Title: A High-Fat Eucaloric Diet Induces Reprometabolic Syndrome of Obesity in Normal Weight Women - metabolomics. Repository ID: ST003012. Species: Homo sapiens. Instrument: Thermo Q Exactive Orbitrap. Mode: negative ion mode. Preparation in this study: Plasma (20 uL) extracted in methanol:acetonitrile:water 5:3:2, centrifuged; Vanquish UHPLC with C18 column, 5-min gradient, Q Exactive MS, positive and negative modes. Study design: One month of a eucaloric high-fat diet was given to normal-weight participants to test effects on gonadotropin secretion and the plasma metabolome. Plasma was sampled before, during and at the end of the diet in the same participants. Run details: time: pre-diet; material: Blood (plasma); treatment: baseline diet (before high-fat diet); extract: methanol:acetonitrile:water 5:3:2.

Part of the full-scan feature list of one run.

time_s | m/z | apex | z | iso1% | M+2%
137 | 363.255 | 1.0e5 | - | - | -
137 | 168.077 | 8.4e4 | - | - | -
137 | 232.084 | 8.0e4 | - | - | -
138 | 190.109 | 8.1e4 | - | - | -
138 | 233.155 | 3.3e5 | - | - | -
138 | 112.050 | 2.8e5 | - | - | -
138 | 172.051 | 1.0e5 | - | - | -
138 | 213.078 | 9.9e4 | - | - | -
138 | 240.089 | 9.8e4 | - | - | -
138 | 226.073 | 9.6e4 | - | - | -
138 | 203.057 | 9.5e4 | - | - | -
138 | 176.065 | 8.8e4 | - | - | -
138 | 106.044 | 8.7e4 | - | - | -
138 | 174.041 | 8.4e4 | - | - | -
138 | 139.061 | 7.9e4 | - | - | -
138 | 84.019 | 7.9e4 | - | - | -
138 | 107.060 | 6.4e4 | - | - | -
138 | 253.085 | 6.4e4 | - | - | -
138 | 429.302 | 1.4e5 | - | - | -
138 | 247.170 | 1.3e5 | - | - | -
139 | 313.239 | 4.2e5 | 1 | 16 | -
139 | 166.040 | 3.2e5 | - | - | -
139 | 167.037 | 1.9e5 | - | - | -
139 | 149.008 | 1.6e5 | - | - | -
139 | 433.103 | 1.3e5 | - | - | -
139 | 387.098 | 1.1e5 | - | - | -
139 | 207.088 | 8.6e4 | - | - | -
139 | 186.086 | 6.9e4 | - | - | -
139 | 339.254 | 1.0e5 | - | - | -
140 | 169.061 | 8.4e4 | - | - | -
140 | 116.931 | 6.5e4 | - | - | -
140 | 220.084 | 5.7e4 | - | - | -
140 | 297.244 | 3.6e5 | 1 | 26 | -
140 | 77.013 | 7.5e4 | - | - | -
140 | 188.082 | 6.9e4 | - | - | -
140 | 129.029 | 6.4e4 | - | - | -
140 | 549.290 | 1.2e5 | - | - | -
140 | 717.528 | 7.8e4 | - | - | -
140 | 101.034 | 7.5e4 | - | - | -
140 | 343.268 | 6.8e4 | - | - | -
140 | 793.551 | 6.2e4 | - | - | -
140 | 724.530 | 6.1e4 | - | - | -
141 | 231.089 | 7.7e4 | - | - | -
141 | 113.071 | 7.4e4 | - | - | -
141 | 139.070 | 6.8e4 | - | - | -
141 | 215.068 | 6.2e4 | - | - | -
141 | 90.008 | 4.4e5 | - | - | -
141 | 135.038 | 7.0e4 | - | - | -
141 | 363.255 | 6.5e4 | - | - | -
141 | 149.035 | 5.7e4 | - | - | -
141 | 108.046 | 5.5e4 | - | - | -
142 | 521.259 | 1.4e5 | - | - | -
142 | 116.931 | 6.8e4 | - | - | -
142 | 125.071 | 6.2e4 | - | - | -
142 | 284.127 | 5.9e4 | - | - | -
142 | 250.145 | 4.4e5 | - | - | -
142 | 389.258 | 1.3e5 | - | - | -
142 | 215.010 | 6.5e4 | - | - | -
142 | 657.336 | 5.7e4 | - | - | -
142 | 366.274 | 9.3e4 | - | - | -
142 | 267.112 | 6.3e4 | - | - | -
142 | 96.044 | 4.9e4 | - | - | -
143 | 85.028 | 5.8e4 | - | - | -
143 | 617.063 | 1.6e5 | - | - | -
143 | 489.359 | 1.3e5 | - | - | -
143 | 409.262 | 1.0e5 | - | - | -
143 | 551.363 | 8.6e4 | - | - | -
143 | 211.170 | 4.3e5 | - | - | -
143 | 327.255 | 7.7e4 | - | - | -
143 | 545.210 | 6.2e4 | - | - | -
144 | 295.228 | 1.8e5 | - | - | -
144 | 257.212 | 1.8e5 | - | - | -
144 | 509.261 | 1.6e5 | - | - | -
144 | 587.239 | 9.2e4 | - | - | -
144 | 461.328 | 6.9e4 | - | - | -
144 | 213.097 | 6.8e4 | - | - | -
144 | 136.087 | 6.3e4 | - | - | -
144 | 467.233 | 3.3e5 | 1 | 32 | -
144 | 470.286 | 2.2e5 | - | - | -
144 | 361.279 | 1.6e5 | - | - | -
144 | 481.354 | 1.3e5 | - | - | -
144 | 816.577 | 6.8e4 | - | - | -
144 | 467.321 | 7.4e4 | - | - | -
145 | 249.186 | 2.6e5 | - | - | -
145 | 162.086 | 9.7e4 | - | - | -
145 | 116.923 | 9.1e4 | - | - | -
145 | 174.041 | 9.0e4 | - | - | -
145 | 177.041 | 8.3e4 | - | - | -
145 | 126.030 | 8.1e4 | - | - | -
145 | 295.143 | 7.6e4 | - | - | -
145 | 253.085 | 7.5e4 | - | - | -
145 | 139.061 | 7.2e4 | - | - | -
145 | 340.204 | 7.0e4 | - | - | -
145 | 347.263 | 6.7e4 | - | - | -
145 | 206.068 | 6.3e4 | - | - | -
145 | 143.070 | 6.2e4 | - | - | -
145 | 529.466 | 3.5e5 | 1 | 32 | -
145 | 607.444 | 2.6e5 | - | - | -
145 | 779.518 | 2.2e5 | - | - | -
145 | 267.158 | 1.7e5 | - | - | -
145 | 124.014 | 1.2e5 | - | - | -
145 | 72.992 | 8.7e4 | - | - | -
145 | 77.013 | 8.5e4 | - | - | -
145 | 528.256 | 6.3e4 | - | - | -
145 | 299.259 | 2.6e5 | - | - | -
145 | 275.202 | 1.9e5 | - | - | -
145 | 463.344 | 1.3e5 | - | - | -
145 | 141.066 | 9.4e4 | - | - | -
145 | 116.931 | 8.1e4 | - | - | -
145 | 134.046 | 6.0e4 | - | - | -
146 | 169.061 | 9.0e4 | - | - | -
146 | 112.039 | 8.8e4 | - | - | -
146 | 156.990 | 6.9e4 | - | - | -
146 | 109.003 | 7.8e4 | - | - | -
147 | 175.098 | 3.0e5 | - | - | -
147 | 299.202 | 2.8e5 | - | - | -
147 | 341.270 | 1.5e5 | - | - | -
147 | 256.132 | 1.1e5 | - | - | -
147 | 245.116 | 1.0e5 | - | - | -
147 | 319.143 | 9.9e4 | - | - | -
147 | 126.066 | 9.3e4 | - | - | -
147 | 178.081 | 9.1e4 | - | - | -
147 | 284.127 | 9.1e4 | - | - | -
147 | 217.120 | 9.1e4 | - | - | -
147 | 116.931 | 8.5e4 | - | - | -
147 | 332.138 | 8.0e4 | - | - | -
147 | 164.057 | 7.9e4 | - | - | -
147 | 256.095 | 7.7e4 | - | - | -
147 | 255.136 | 7.6e4 | - | - | -
147 | 135.038 | 7.5e4 | - | - | -
147 | 135.075 | 7.0e4 | - | - | -
147 | 228.108 | 6.8e4 | - | - | -
147 | 185.070 | 6.6e4 | - | - | -
147 | 106.036 | 3.0e5 | - | - | -
147 | 137.082 | 1.1e5 | - | - | -
147 | 112.998 | 8.0e4 | - | - | -
148 | 157.086 | 6.7e4 | - | - | -
148 | 165.040 | 2.7e5 | - | - | -
148 | 223.028 | 1.7e5 | - | - | -
148 | 483.370 | 1.2e5 | - | - | -
148 | 509.362 | 8.0e4 | - | - | -
148 | 160.935 | 6.3e4 | - | - | -
149 | 417.303 | 7.4e4 | - | - | -
149 | 124.058 | 7.6e4 | - | - | -
150 | 146.965 | 7.7e4 | - | - | -
150 | 793.552 | 5.8e4 | - | - | -
150 | 409.262 | 1.1e5 | - | - | -
150 | 781.519 | 5.8e4 | - | - | -
150 | 392.320 | 7.4e4 | - | - | -
150 | 267.100 | 7.4e4 | - | - | -
151 | 527.254 | 2.0e5 | - | - | -
151 | 535.274 | 1.8e5 | - | - | -
151 | 492.283 | 1.7e5 | - | - | -
151 | 513.238 | 1.4e5 | - | - | -
151 | 377.274 | 1.4e5 | - | - | -
151 | 536.381 | 1.4e5 | - | - | -
151 | 780.521 | 1.4e5 | - | - | -
151 | 598.371 | 1.3e5 | - | - | -
151 | 657.336 | 1.1e5 | - | - | -
151 | 785.671 | 1.1e5 | - | - | -
151 | 431.318 | 1.0e5 | - | - | -
151 | 495.318 | 9.6e4 | - | - | -
151 | 752.556 | 8.8e4 | - | - | -
151 | 122.032 | 8.7e4 | - | - | -
151 | 671.298 | 7.4e4 | - | - | -
151 | 124.014 | 1.5e5 | - | - | -
151 | 281.127 | 1.0e5 | - | - | -
151 | 185.046 | 1.0e5 | - | - | -
151 | 227.069 | 8.2e4 | - | - | -
151 | 240.089 | 8.0e4 | - | - | -
151 | 188.082 | 6.5e4 | - | - | -
152 | 465.359 | 1.4e5 | - | - | -
152 | 891.596 | 5.6e4 | - | - | -
152 | 517.390 | 1.2e5 | - | - | -
152 | 189.041 | 6.5e4 | - | - | -
152 | 525.202 | 4.0e5 | 1 | 37 | -
152 | 685.491 | 4.0e5 | 1 | 47 | -
152 | 323.223 | 3.0e5 | - | - | -
152 | 345.205 | 2.2e5 | - | - | -
152 | 271.228 | 1.7e5 | - | - | -
152 | 437.328 | 1.3e5 | - | - | -
152 | 389.289 | 1.3e5 | - | - | -
152 | 116.932 | 9.4e4 | - | - | -
153 | 375.269 | 1.3e5 | - | - | -
153 | 688.582 | 8.9e4 | - | - | -
153 | 489.359 | 8.7e4 | - | - | -
153 | 418.344 | 8.6e4 | - | - | -
153 | 509.385 | 8.2e4 | - | - | -
153 | 171.102 | 2.8e5 | - | - | -
153 | 239.202 | 1.8e5 | - | - | -
153 | 143.070 | 6.1e4 | - | - | -
154 | 122.071 | 3.4e5 | - | - | -
154 | 253.121 | 3.1e5 | - | - | -
154 | 265.121 | 2.1e5 | - | - | -
154 | 284.127 | 1.2e5 | - | - | -
154 | 295.143 | 1.2e5 | - | - | -
154 | 209.083 | 1.1e5 | - | - | -
154 | 235.074 | 1.1e5 | - | - | -
154 | 317.127 | 1.0e5 | - | - | -
154 | 303.112 | 1.0e5 | - | - | -
154 | 281.116 | 1.0e5 | - | - | -
154 | 228.125 | 9.8e4 | - | - | -
154 | 186.086 | 9.6e4 | - | - | -
154 | 157.086 | 1.2e5 | - | - | -
154 | 113.071 | 8.3e4 | - | - | -
154 | 84.020 | 7.1e4 | - | - | -
155 | 67.029 | 3.1e5 | - | - | -
155 | 81.044 | 2.9e5 | - | - | -
155 | 123.066 | 2.2e5 | - | - | -
155 | 111.055 | 2.1e5 | - | - | -
155 | 193.072 | 2.1e5 | - | - | -
155 | 110.071 | 1.9e5 | - | - | -
155 | 282.111 | 1.5e5 | - | - | -
155 | 267.112 | 1.5e5 | - | - | -
155 | 213.078 | 1.3e5 | - | - | -
155 | 245.116 | 1.2e5 | - | - | -
155 | 207.088 | 1.1e5 | - | - | -
155 | 313.239 | 1.1e5 | - | - | -
155 | 253.096 | 1.1e5 | - | - | -
155 | 214.084 | 9.4e4 | - | - | -
155 | 205.109 | 8.2e4 | - | - | -
155 | 206.068 | 7.8e4 | - | - | -
155 | 126.066 | 7.5e4 | - | - | -
155 | 265.096 | 7.1e4 | - | - | -
155 | 141.029 | 6.6e4 | - | - | -
155 | 176.093 | 4.2e5 | - | - | -
155 | 149.082 | 4.0e5 | - | - | -
155 | 243.100 | 3.6e5 | - | - | -
155 | 178.061 | 3.4e5 | - | - | -
155 | 191.093 | 3.4e5 | - | - | -
155 | 197.083 | 3.4e5 | - | - | -
155 | 131.043 | 3.3e5 | - | - | -
155 | 187.081 | 3.2e5 | - | - | -
155 | 187.098 | 3.2e5 | - | - | -
155 | 203.093 | 2.8e5 | - | - | -
155 | 226.110 | 2.7e5 | - | - | -
155 | 230.105 | 2.7e5 | - | - | -
155 | 202.109 | 2.7e5 | - | - | -
155 | 278.116 | 2.7e5 | - | - | -
155 | 268.132 | 2.4e5 | - | - | -
155 | 166.061 | 2.1e5 | - | - | -
155 | 229.121 | 2.0e5 | - | - | -
155 | 269.116 | 2.0e5 | - | - | -
155 | 176.082 | 2.0e5 | - | - | -
155 | 180.077 | 1.9e5 | - | - | -
155 | 192.077 | 1.9e5 | - | - | -
155 | 199.062 | 1.8e5 | - | - | -
155 | 236.094 | 1.7e5 | - | - | -
155 | 199.081 | 1.6e5 | - | - | -
155 | 238.110 | 1.6e5 | - | - | -
155 | 217.084 | 1.6e5 | - | - | -
155 | 160.087 | 1.5e5 | - | - | -
155 | 226.092 | 1.5e5 | - | - | -
155 | 332.138 | 1.4e5 | - | - | -
155 | 137.071 | 1.4e5 | - | - | -
155 | 203.105 | 1.3e5 | - | - | -
155 | 137.082 | 1.3e5 | - | - | -
155 | 268.096 | 1.3e5 | - | - | -
155 | 246.100 | 1.3e5 | - | - | -
155 | 256.095 | 1.1e5 | - | - | -
155 | 211.081 | 1.1e5 | - | - | -
155 | 221.104 | 1.0e5 | - | - | -
155 | 164.057 | 9.8e4 | - | - | -
155 | 256.132 | 9.8e4 | - | - | -
155 | 231.089 | 9.6e4 | - | - | -
155 | 232.120 | 9.6e4 | - | - | -
155 | 259.095 | 9.4e4 | - | - | -
155 | 218.068 | 9.4e4 | - | - | -
155 | 112.039 | 9.1e4 | - | - | -
155 | 206.076 | 8.9e4 | - | - | -
155 | 228.108 | 8.8e4 | - | - | -
155 | 294.111 | 8.6e4 | - | - | -
155 | 188.082 | 8.5e4 | - | - | -
155 | 230.068 | 8.5e4 | - | - | -
155 | 108.046 | 8.2e4 | - | - | -
155 | 128.024 | 7.9e4 | - | - | -
155 | 309.122 | 7.6e4 | - | - | -
155 | 262.085 | 7.4e4 | - | - | -
155 | 244.120 | 7.4e4 | - | - | -
155 | 108.032 | 6.8e4 | - | - | -
155 | 242.116 | 2.1e5 | - | - | -
155 | 131.060 | 1.9e5 | - | - | -
155 | 413.291 | 1.7e5 | - | - | -
155 | 72.992 | 1.1e5 | - | - | -
155 | 389.257 | 1.1e5 | - | - | -
155 | 168.056 | 7.7e4 | - | - | -
156 | 281.127 | 1.6e5 | - | - | -
156 | 192.088 | 1.2e5 | - | - | -
156 | 172.087 | 9.1e4 | - | - | -
156 | 137.054 | 1.1e5 | - | - | -
156 | 189.097 | 9.4e4 | - | - | -
156 | 178.081 | 7.9e4 | - | - | -
156 | 168.077 | 7.8e4 | - | - | -
156 | 362.286 | 5.7e4 | - | - | -
156 | 421.300 | 5.5e4 | - | - | -
157 | 106.036 | 3.4e5 | - | - | -
157 | 110.023 | 8.2e4 | - | - | -
157 | 481.303 | 7.6e4 | - | - | -
158 | 633.529 | 2.2e5 | - | - | -
158 | 463.344 | 6.2e4 | - | - | -
158 | 876.577 | 7.3e4 | - | - | -
158 | 635.475 | 2.4e5 | 1 | 45 | -
158 | 273.207 | 2.4e5 | - | - | -
158 | 295.189 | 2.3e5 | - | - | -
158 | 323.190 | 1.4e5 | - | - | -
158 | 309.205 | 1.2e5 | - | - | -
159 | 594.376 | 1.2e5 | - | - | -
159 | 271.228 | 9.2e4 | - | - | -
159 | 103.039 | 7.2e4 | - | - | -
159 | 219.088 | 1.5e5 | - | - | -
159 | 535.402 | 1.5e5 | - | - | -
159 | 190.062 | 1.4e5 | - | - | -
159 | 232.084 | 1.4e5 | - | - | -
159 | 147.074 | 1.3e5 | - | - | -
159 | 290.116 | 1.3e5 | - | - | -
159 | 258.100 | 1.2e5 | - | - | -
159 | 162.030 | 1.2e5 | - | - | -
159 | 828.569 | 1.0e5 | - | - | -
159 | 141.066 | 8.7e4 | - | - | -
159 | 278.116 | 4.3e5 | - | - | -
159 | 197.083 | 4.3e5 | - | - | -
159 | 201.078 | 4.2e5 | - | - | -
159 | 214.073 | 4.1e5 | - | - | -
159 | 264.101 | 4.0e5 | - | - | -
159 | 94.040 | 3.8e5 | - | - | -
159 | 214.109 | 3.8e5 | - | - | -
159 | 164.082 | 3.8e5 | - | - | -
159 | 170.046 | 3.7e5 | - | - | -
159 | 115.029 | 3.6e5 | - | - | -
159 | 160.070 | 3.6e5 | - | - | -
159 | 254.116 | 3.6e5 | - | - | -
159 | 228.089 | 3.5e5 | - | - | -
159 | 241.121 | 3.5e5 | - | - | -
159 | 226.085 | 3.3e5 | - | - | -
159 | 228.100 | 3.2e5 | - | - | -
159 | 174.066 | 3.1e5 | - | - | -
159 | 140.045 | 3.0e5 | - | - | -
159 | 218.104 | 2.9e5 | - | - | -
159 | 305.127 | 2.9e5 | - | - | -
159 | 293.127 | 2.8e5 | - | - | -
159 | 255.100 | 2.8e5 | - | - | -
159 | 199.098 | 2.8e5 | - | - | -
159 | 170.071 | 2.7e5 | - | - | -
159 | 311.296 | 2.6e5 | - | - | -
159 | 181.051 | 2.5e5 | - | - | -
159 | 280.132 | 2.5e5 | - | - | -
159 | 307.143 | 2.5e5 | - | - | -
159 | 222.078 | 2.5e5 | - | - | -
159 | 242.105 | 2.5e5 | - | - | -
159 | 249.089 | 2.4e5 | - | - | -
159 | 257.116 | 2.2e5 | - | - | -
159 | 195.067 | 2.1e5 | - | - | -
159 | 215.093 | 2.1e5 | - | - | -
159 | 174.086 | 2.0e5 | - | - | -
159 | 129.045 | 2.0e5 | - | - | -
159 | 378.293 | 2.0e5 | - | - | -
159 | 231.100 | 2.0e5 | - | - | -
159 | 284.127 | 2.0e5 | - | - | -
159 | 125.054 | 2.0e5 | - | - | -
159 | 139.050 | 2.0e5 | - | - | -
159 | 292.132 | 1.9e5 | - | - | -
159 | 270.111 | 1.9e5 | - | - | -
159 | 319.143 | 1.9e5 | - | - | -
159 | 276.100 | 1.9e5 | - | - | -
159 | 190.109 | 1.9e5 | - | - | -
159 | 203.057 | 1.8e5 | - | - | -
159 | 240.089 | 1.8e5 | - | - | -
159 | 263.105 | 1.8e5 | - | - | -
159 | 172.051 | 1.8e5 | - | - | -
159 | 226.073 | 1.8e5 | - | - | -
159 | 179.093 | 1.7e5 | - | - | -
159 | 158.035 | 1.7e5 | - | - | -
159 | 291.112 | 1.7e5 | - | - | -
159 | 152.082 | 1.6e5 | - | - | -
159 | 163.098 | 1.6e5 | - | - | -
159 | 162.086 | 1.6e5 | - | - | -
159 | 208.062 | 1.5e5 | - | - | -
159 | 465.359 | 1.5e5 | - | - | -
159 | 235.074 | 1.4e5 | - | - | -
159 | 267.100 | 1.4e5 | - | - | -
159 | 147.055 | 1.4e5 | - | - | -
159 | 296.127 | 1.4e5 | - | - | -
159 | 265.096 | 1.3e5 | - | - | -
159 | 244.084 | 1.3e5 | - | - | -
159 | 295.143 | 1.3e5 | - | - | -
159 | 178.073 | 1.2e5 | - | - | -
159 | 151.070 | 1.2e5 | - | - | -
159 | 112.039 | 1.2e5 | - | - | -
159 | 77.013 | 1.0e5 | - | - | -
159 | 344.138 | 9.9e4 | - | - | -
159 | 109.003 | 8.8e4 | - | - | -
159 | 124.058 | 8.7e4 | - | - | -
159 | 617.483 | 8.2e4 | - | - | -
160 | 143.070 | 7.1e4 | - | - | -
160 | 215.010 | 6.9e4 | - | - | -
160 | 513.238 | 5.9e4 | - | - | -
160 | 299.223 | 3.2e5 | - | - | -
160 | 717.528 | 6.8e4 | - | - | -
160 | 239.060 | 3.5e5 | - | - | -
160 | 136.890 | 3.0e5 | - | - | -
